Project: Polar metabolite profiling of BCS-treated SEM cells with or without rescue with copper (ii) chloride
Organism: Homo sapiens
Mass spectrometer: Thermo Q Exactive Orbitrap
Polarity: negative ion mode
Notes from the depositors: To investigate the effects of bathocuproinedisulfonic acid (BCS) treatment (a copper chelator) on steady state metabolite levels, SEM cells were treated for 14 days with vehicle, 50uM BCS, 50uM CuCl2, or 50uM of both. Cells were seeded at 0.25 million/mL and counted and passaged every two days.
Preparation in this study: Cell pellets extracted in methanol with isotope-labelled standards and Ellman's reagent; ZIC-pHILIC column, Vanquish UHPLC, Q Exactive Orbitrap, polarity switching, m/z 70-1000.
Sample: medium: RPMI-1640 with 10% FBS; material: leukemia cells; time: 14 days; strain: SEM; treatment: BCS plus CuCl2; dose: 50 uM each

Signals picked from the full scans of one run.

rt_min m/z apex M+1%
9.52 305.052 5.5e5 -
9.52 361.078 3.6e5 -
9.52 159.041 3.4e5 -
9.52 241.036 3.0e5 -
9.52 266.999 3.0e5 -
9.52 294.994 2.8e5 -
9.52 301.057 2.7e5 -
9.52 453.089 2.0e5 -
9.52 262.057 2.0e5 -
9.52 122.025 1.9e5 -
9.52 357.047 1.9e5 -
9.52 135.971 1.8e5 -
9.52 339.960 1.8e5 -
9.52 274.029 1.7e5 -
9.52 139.004 1.7e5 -
9.52 405.068 1.6e5 14
9.52 279.036 1.5e5 -
9.52 371.974 1.4e5 -
9.52 391.033 1.4e5 -
9.52 562.057 1.4e5 23
9.52 226.036 1.4e5 -
9.52 320.011 1.3e5 -
9.52 461.095 1.3e5 -
9.52 74.991 1.3e5 -
9.52 169.051 1.2e5 -
9.52 332.060 1.2e5 -
9.52 183.103 1.2e5 -
9.52 249.025 1.2e5 -
9.52 72.993 1.2e5 -
9.52 283.046 1.1e5 -
9.52 285.025 1.1e5 -
9.52 538.029 1.1e5 -
9.52 373.042 1.1e5 -
9.54 265.057 6.0e5 4
9.54 394.912 1.2e5 -
9.54 251.020 1.0e5 -
9.54 168.028 1.8e6 -
9.54 229.036 8.2e5 -
9.54 149.024 7.7e5 -
9.54 173.009 7.6e5 -
